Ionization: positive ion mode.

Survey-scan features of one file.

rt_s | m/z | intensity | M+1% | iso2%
541 | 303.886 | 1.4e1 | - | -
541 | 489.096 | 1.2e1 | - | -
542 | 275.194 | 1.3e1 | - | -
542 | 119.045 | 6.1e0 | - | -
542 | 163.077 | 3.0e0 | - | -
542 | 433.244 | 3.8e1 | - | -
542 | 202.955 | 3.0e0 | - | -
543 | 369.161 | 1.8e1 | - | -
543 | 425.142 | 1.6e1 | - | -
543 | 321.049 | 9.6e0 | - | -
543 | 137.964 | 5.2e0 | - | -
543 | 117.929 | 5.1e0 | - | -
543 | 265.021 | 4.1e0 | - | -
543 | 102.090 | 4.1e0 | - | -
543 | 486.101 | 2.9e1 | - | -
543 | 143.961 | 1.8e1 | - | -
543 | 129.957 | 5.1e0 | - | -
543 | 512.831 | 3.0e0 | - | -
544 | 130.009 | 1.1e1 | - | -
544 | 113.013 | 8.1e0 | - | -
544 | 142.994 | 5.1e0 | - | -
545 | 112.964 | 1.3e1 | - | -
545 | 102.008 | 9.1e0 | - | -
545 | 321.043 | 9.1e0 | - | -
545 | 323.045 | 6.1e0 | - | -
546 | 111.518 | 1.9e1 | - | -
546 | 169.976 | 1.9e1 | - | -
546 | 103.962 | 3.0e0 | - | -
546 | 119.054 | 6.1e0 | - | -
547 | 112.516 | 1.1e1 | - | -
547 | 286.874 | 4.1e0 | - | -
548 | 419.223 | 2.9e1 | - | -
548 | 111.980 | 2.2e1 | - | -
548 | 114.975 | 1.0e1 | - | -
548 | 102.508 | 6.1e0 | - | -
549 | 208.946 | 7.1e0 | - | -
549 | 433.238 | 2.7e1 | - | -
549 | 486.089 | 2.1e1 | - | -
549 | 184.984 | 1.3e1 | - | -
549 | 113.015 | 1.0e1 | - | -
549 | 221.049 | 4.1e0 | - | -
549 | 178.997 | 3.0e0 | - | -
550 | 101.508 | 7.1e0 | - | -
551 | 187.986 | 2.5e0 | - | -
551 | 105.070 | 3.4e1 | - | -
552 | 115.970 | 1.8e1 | - | -
553 | 223.982 | 6.1e0 | - | -
553 | 281.089 | 1.2e1 | - | -
553 | 129.960 | 7.1e0 | - | -
553 | 165.993 | 6.7e0 | - | -
553 | 106.078 | 5.1e0 | - | -
554 | 169.980 | 1.7e1 | - | -
554 | 242.896 | 5.1e0 | - | -
555 | 110.019 | 3.0e1 | - | -
555 | 466.216 | 2.2e1 | - | -
555 | 112.962 | 1.3e1 | - | -
555 | 130.009 | 9.1e0 | - | -
555 | 404.213 | 2.0e1 | - | -
555 | 172.986 | 4.1e0 | - | -
555 | 313.275 | 4.1e0 | - | -
556 | 143.034 | 4.4e0 | - | -
556 | 433.233 | 2.6e1 | - | -
557 | 159.963 | 1.8e1 | - | -
557 | 101.010 | 4.1e0 | - | -
557 | 185.979 | 3.0e0 | - | -
558 | 112.514 | 8.1e0 | - | -
558 | 117.936 | 6.0e0 | - | -
558 | 182.193 | 5.1e0 | - | -
558 | 127.965 | 4.1e0 | - | -
558 | 139.019 | 3.0e0 | - | -
559 | 115.961 | 1.6e1 | - | -
559 | 141.003 | 1.3e1 | - | -
559 | 114.069 | 4.1e0 | - | -
560 | 178.998 | 4.1e0 | - | -
560 | 137.960 | 4.1e0 | - | -
560 | 241.885 | 2.4e1 | - | -
560 | 100.011 | 8.1e0 | - | -
561 | 141.992 | 1.1e1 | - | -
561 | 112.958 | 1.6e1 | - | -
561 | 156.971 | 1.6e1 | - | -
561 | 432.233 | 6.1e0 | - | -
561 | 101.508 | 4.1e0 | - | -
562 | 144.980 | 8.1e0 | - | -
562 | 260.879 | 6.1e0 | - | -
563 | 100.509 | 2.8e1 | - | -
563 | 184.979 | 2.1e1 | - | -
563 | 101.007 | 3.0e0 | - | -
563 | 208.951 | 3.0e0 | - | -
563 | 139.991 | 1.6e1 | - | -
563 | 329.006 | 4.1e0 | - | -
565 | 101.072 | 6.1e0 | - | -
565 | 417.237 | 6.1e0 | - | -
566 | 110.017 | 2.7e1 | - | -
566 | 139.989 | 2.4e1 | - | -
566 | 144.987 | 6.1e0 | - | -
567 | 159.962 | 1.9e1 | - | -
567 | 154.995 | 1.9e1 | - | -
567 | 140.993 | 1.1e1 | - | -
567 | 204.972 | 5.1e0 | - | -
567 | 176.972 | 4.1e0 | - | -
568 | 275.200 | 7.1e0 | - | -
568 | 110.965 | 3.0e0 | - | -
568 | 145.929 | 1.4e1 | - | -
568 | 113.016 | 1.0e1 | - | -
568 | 275.891 | 9.1e0 | - | -
569 | 169.972 | 2.2e1 | - | -
570 | 111.981 | 2.0e1 | - | -
570 | 169.978 | 1.8e1 | - | -
571 | 303.883 | 1.2e1 | - | -
571 | 117.936 | 1.1e1 | - | -
571 | 143.959 | 1.9e1 | - | -
571 | 139.021 | 6.1e0 | - | -
572 | 184.987 | 2.5e1 | - | -
572 | 114.972 | 1.2e1 | - | -
572 | 101.069 | 6.4e0 | - | -
573 | 155.976 | 4.1e0 | - | -
574 | 101.504 | 7.1e0 | - | -
574 | 112.967 | 1.2e1 | - | -
574 | 149.949 | 1.0e1 | - | -
575 | 139.984 | 2.6e1 | - | -
575 | 169.980 | 2.2e1 | - | -
576 | 143.955 | 1.5e1 | - | -
576 | 112.519 | 1.2e1 | - | -
576 | 275.888 | 8.1e0 | - | -
576 | 142.990 | 5.1e0 | - | -
576 | 231.966 | 3.0e0 | - | -
577 | 112.961 | 2.0e1 | - | -
577 | 100.012 | 1.1e1 | - | -
577 | 145.959 | 9.8e0 | - | -
577 | 102.009 | 5.1e0 | - | -
577 | 327.019 | 4.1e0 | - | -
577 | 116.982 | 3.0e0 | - | -
577 | 417.246 | 7.1e0 | - | -
578 | 275.201 | 8.9e0 | - | -
578 | 293.210 | 4.1e0 | - | -
578 | 145.926 | 1.0e1 | - | -
579 | 184.980 | 2.5e1 | - | -
579 | 115.965 | 2.3e1 | - | -
579 | 171.998 | 1.5e1 | - | -
580 | 185.986 | 5.1e0 | - | -
580 | 101.510 | 4.1e0 | - | -
580 | 102.030 | 6.1e0 | - | -
580 | 102.128 | 5.1e0 | - | -
580 | 171.164 | 3.0e0 | - | -
581 | 160.976 | 5.1e0 | - | -
581 | 117.928 | 4.1e0 | - | -
581 | 167.972 | 3.5e0 | - | -
582 | 100.508 | 2.6e1 | - | -
582 | 126.959 | 5.4e0 | - | -
583 | 111.984 | 2.4e1 | - | -
583 | 241.883 | 1.9e1 | - | -
583 | 153.981 | 1.1e1 | - | -
583 | 113.012 | 9.2e0 | - | -
583 | 242.896 | 5.1e0 | - | -
583 | 131.967 | 4.3e0 | - | -
584 | 143.959 | 2.0e1 | - | -
585 | 117.938 | 7.1e0 | - | -
585 | 125.971 | 6.1e0 | - | -
585 | 259.901 | 5.1e0 | - | -
586 | 169.983 | 1.6e1 | - | -
586 | 102.032 | 6.1e0 | - | -
586 | 275.203 | 6.1e0 | - | -
586 | 127.967 | 4.1e0 | - | -
586 | 111.980 | 1.9e1 | - | -
586 | 100.953 | 3.0e0 | - | -
587 | 114.971 | 1.4e1 | - | -
587 | 112.968 | 9.1e0 | - | -
588 | 156.976 | 1.5e1 | - | -
588 | 117.961 | 1.0e1 | - | -
589 | 112.963 | 1.8e1 | - | -
589 | 253.906 | 4.1e0 | - | -
589 | 100.507 | 1.9e1 | - | -
590 | 101.505 | 8.4e0 | - | -
590 | 125.965 | 6.1e0 | - | -
590 | 432.813 | 2.0e0 | - | -
590 | 241.886 | 2.5e1 | - | -
590 | 130.007 | 1.0e1 | - | -
590 | 303.894 | 9.8e0 | - | -
590 | 153.986 | 9.1e0 | - | -
590 | 114.015 | 4.1e0 | - | -
591 | 111.985 | 1.9e1 | - | -
591 | 100.009 | 6.1e0 | - | -
591 | 184.982 | 2.1e1 | - | -
591 | 111.519 | 1.9e1 | - | -
591 | 165.987 | 6.1e0 | - | -
591 | 146.973 | 4.1e0 | - | -
591 | 371.344 | 3.0e0 | - | -
592 | 143.038 | 3.3e0 | - | -
593 | 143.954 | 1.7e1 | - | -
593 | 158.007 | 1.6e1 | - | -
593 | 154.996 | 1.6e1 | - | -
594 | 115.964 | 2.5e1 | - | -
594 | 111.521 | 1.8e1 | - | -
594 | 114.972 | 8.9e0 | - | -
594 | 432.813 | 2.0e0 | - | -
594 | 139.993 | 2.7e1 | - | -
595 | 124.953 | 4.1e0 | - | -
596 | 143.961 | 2.0e1 | - | -
596 | 416.214 | 8.1e0 | - | -
596 | 142.959 | 8.1e0 | - | -
596 | 102.014 | 6.4e0 | - | -
597 | 321.906 | 3.0e0 | - | -
597 | 113.017 | 1.0e1 | - | -
598 | 171.994 | 1.1e1 | - | -
598 | 303.884 | 1.3e1 | - | -
598 | 110.516 | 6.1e0 | - | -
599 | 112.957 | 1.3e1 | - | -
599 | 114.965 | 1.0e1 | - | -
599 | 117.932 | 5.1e0 | - | -
599 | 260.880 | 4.1e0 | - | -
599 | 139.987 | 3.1e1 | - | -
599 | 158.001 | 1.8e1 | - | -
599 | 137.972 | 4.1e0 | - | -
599 | 129.947 | 4.1e0 | - | -
600 | 114.977 | 6.1e0 | - | -
600 | 111.980 | 2.4e1 | - | -
600 | 153.005 | 6.1e0 | - | -
600 | 125.963 | 5.9e0 | - | -
601 | 117.965 | 1.0e1 | - | -
601 | 138.974 | 4.1e0 | - | -
602 | 100.011 | 1.0e1 | - | -
602 | 191.184 | 5.1e0 | - | -
602 | 114.013 | 5.1e0 | - | -
603 | 282.916 | 6.1e0 | - | -
603 | 101.006 | 3.0e0 | - | -
603 | 112.517 | 1.4e1 | - | -
603 | 154.976 | 1.4e1 | - | -
603 | 101.073 | 9.1e0 | - | -
603 | 112.090 | 4.1e0 | - | -
604 | 169.976 | 1.4e1 | - | -
604 | 165.986 | 9.5e0 | - | -
605 | 111.985 | 2.0e1 | - | -
605 | 112.090 | 4.1e0 | - | -
605 | 185.985 | 3.0e0 | - | -
605 | 137.959 | 4.1e0 | - | -
605 | 417.228 | 3.0e0 | - | -
606 | 114.972 | 1.0e1 | - | -
607 | 139.987 | 2.4e1 | - | -
607 | 143.962 | 2.1e1 | - | -
607 | 113.018 | 1.3e1 | - | -
607 | 149.949 | 8.1e0 | - | -
607 | 101.067 | 6.4e0 | - | -
607 | 131.967 | 4.1e0 | - | -
607 | 191.180 | 8.3e0 | - | -
608 | 184.984 | 2.3e1 | - | -
608 | 153.986 | 1.1e1 | - | -
608 | 347.290 | 9.1e0 | - | -
608 | 111.113 | 4.1e0 | - | -
608 | 158.007 | 2.2e1 | - | -
608 | 135.114 | 8.1e0 | - | -
608 | 479.300 | 3.0e0 | - | -
609 | 245.882 | 7.1e0 | - | -
609 | 406.176 | 4.1e0 | - | -
609 | 447.264 | 2.0e0 | - | -
609 | 367.145 | 2.9e1 | - | -
609 | 731.278 | 2.3e1 | - | -
609 | 460.286 | 6.1e0 | - | -
609 | 733.297 | 4.1e0 | - | -
609 | 229.154 | 3.0e0 | - | -
610 | 154.992 | 1.8e1 | - | -
610 | 700.362 | 1.7e1 | - | -
610 | 140.994 | 1.5e1 | - | -
610 | 149.962 | 7.1e0 | - | -
610 | 169.977 | 1.6e1 | - | -
610 | 171.995 | 1.3e1 | - | -
610 | 124.952 | 5.1e0 | - | -
610 | 114.073 | 4.1e0 | - | -
611 | 659.354 | 3.4e1 | - | -
611 | 337.236 | 2.0e1 | - | -
611 | 279.236 | 3.0e0 | - | -
611 | 125.952 | 3.0e0 | - | -
611 | 112.514 | 1.0e1 | - | -
612 | 101.004 | 2.0e0 | - | -
612 | 354.268 | 2.5e1 | - | -
612 | 102.129 | 5.1e0 | - | -
612 | 101.508 | 5.1e0 | - | -
613 | 699.350 | 3.0e1 | - | -
613 | 184.989 | 2.5e1 | - | -
613 | 415.199 | 8.1e0 | - | -
613 | 153.974 | 6.5e0 | - | -
613 | 139.987 | 3.4e1 | - | -
613 | 346.302 | 2.3e1 | - | -
613 | 157.999 | 1.5e1 | - | -
613 | 660.376 | 1.5e1 | - | -
613 | 102.026 | 6.1e0 | - | -
613 | 124.958 | 3.0e0 | - | -
614 | 731.299 | 2.0e1 | - | -
614 | 110.521 | 6.1e0 | - | -
614 | 360.817 | 4.1e0 | - | -
614 | 569.221 | 7.1e0 | - | -
615 | 149.957 | 1.0e1 | - | -
615 | 142.995 | 9.1e0 | - | -
615 | 109.022 | 3.0e0 | - | -
615 | 570.243 | 3.0e0 | - | -
616 | 128.950 | 3.7e1 | - | -
616 | 367.649 | 9.1e0 | - | -
616 | 184.984 | 2.7e1 | - | -
617 | 139.991 | 2.1e1 | - | -
617 | 153.983 | 5.1e0 | - | -
617 | 100.509 | 3.2e1 | - | -
617 | 128.030 | 3.0e0 | - | -
618 | 129.960 | 4.1e0 | - | -
618 | 519.548 | 2.0e0 | - | -
618 | 111.982 | 2.2e1 | - | -
618 | 336.253 | 7.1e0 | - | -
618 | 153.000 | 4.1e0 | - | -
619 | 130.009 | 1.3e1 | - | -
619 | 102.126 | 6.1e0 | - | -
619 | 124.967 | 4.1e0 | - | -
620 | 659.368 | 2.2e1 | - | -
620 | 775.461 | 3.0e0 | - | -
621 | 731.300 | 1.0e1 | - | -
621 | 117.934 | 6.1e0 | - | -
621 | 519.548 | 2.0e0 | - | -
622 | 346.298 | 2.0e1 | - | -
622 | 337.244 | 1.8e1 | - | -
622 | 112.960 | 1.3e1 | - | -
622 | 236.945 | 6.1e0 | - | -
622 | 159.966 | 1.5e1 | - | -
622 | 109.099 | 4.1e0 | - | -
623 | 154.990 | 2.4e1 | - | -
623 | 172.000 | 1.0e1 | - | -
623 | 114.973 | 6.4e0 | - | -
623 | 102.012 | 6.1e0 | - | -
624 | 182.956 | 1.2e1 | - | -
625 | 696.399 | 1.3e1 | - | -
625 | 158.005 | 1.3e1 | - | -
626 | 128.954 | 3.5e1 | - | -
626 | 112.524 | 9.1e0 | - | -
626 | 779.293 | 6.1e0 | - | -
626 | 145.946 | 1.8e1 | - | -
627 | 139.990 | 2.2e1 | - | -
627 | 261.226 | 3.7e1 | - | -
627 | 700.347 | 3.3e1 | - | -
627 | 695.398 | 3.1e1 | - | -
627 | 199.984 | 6.3e0 | - | -
628 | 111.520 | 2.9e1 | - | -
628 | 705.823 | 6.1e0 | - | -
628 | 135.121 | 4.4e0 | - | -
628 | 130.968 | 3.6e1 | - | -
628 | 171.994 | 1.3e1 | - | -
628 | 569.251 | 1.3e1 | - | -
629 | 595.281 | 1.8e1 | - | -
629 | 143.961 | 1.7e1 | - | -
629 | 241.890 | 1.6e1 | - | -
629 | 568.234 | 9.1e0 | - | -
630 | 677.360 | 2.2e1 | - | -
630 | 733.284 | 1.2e1 | - | -
630 | 100.007 | 8.1e0 | - | -
630 | 368.145 | 2.2e1 | - | -
630 | 366.145 | 2.1e1 | - | -
631 | 659.357 | 3.2e1 | - | -
631 | 336.260 | 1.3e1 | - | -
631 | 701.357 | 1.3e1 | - | -
631 | 130.965 | 3.8e1 | - | -
631 | 102.012 | 6.7e0 | - | -
632 | 115.970 | 1.9e1 | - | -
632 | 478.284 | 7.1e0 | - | -
632 | 139.993 | 2.5e1 | - | -
632 | 732.312 | 1.3e1 | - | -
632 | 355.277 | 1.1e1 | - | -
632 | 243.214 | 1.0e1 | - | -
633 | 492.258 | 2.0e1 | - | -
633 | 469.141 | 8.6e0 | - | -
634 | 275.196 | 2.0e1 | - | -
634 | 140.996 | 1.5e1 | - | -
634 | 728.266 | 4.3e0 | - | -
635 | 184.984 | 2.0e1 | - | -
635 | 515.319 | 1.2e1 | - | -
635 | 138.990 | 4.1e0 | - | -
635 | 732.275 | 7.1e0 | - | -
636 | 139.985 | 3.1e1 | - | -
636 | 113.016 | 1.1e1 | - | -
636 | 204.962 | 5.1e0 | - | -
636 | 182.972 | 1.9e1 | - | -
636 | 154.984 | 1.8e1 | - | -
636 | 100.969 | 4.1e0 | - | -
637 | 130.967 | 3.4e1 | - | -
637 | 140.955 | 6.3e0 | - | -
637 | 701.372 | 7.5e0 | - | -
637 | 523.910 | 4.1e0 | - | -
637 | 101.965 | 3.0e0 | - | -
638 | 392.274 | 2.0e0 | - | -
639 | 477.275 | 3.5e1 | - | -
639 | 497.292 | 8.9e0 | - | -
639 | 313.903 | 5.1e0 | - | -
639 | 169.985 | 1.4e1 | - | -
639 | 453.807 | 3.0e0 | - | -
640 | 571.252 | 5.1e0 | - | -
640 | 128.953 | 3.6e1 | - | -
640 | 103.957 | 3.0e0 | - | -
641 | 335.252 | 2.1e1 | - | -
641 | 243.886 | 9.7e0 | - | -
641 | 188.969 | 4.1e0 | - | -
641 | 115.965 | 2.3e1 | - | -
642 | 367.146 | 1.8e1 | - | -
642 | 130.012 | 6.4e0 | - | -
643 | 354.278 | 2.5e1 | - | -
643 | 101.508 | 6.1e0 | - | -
643 | 367.798 | 2.0e0 | - | -
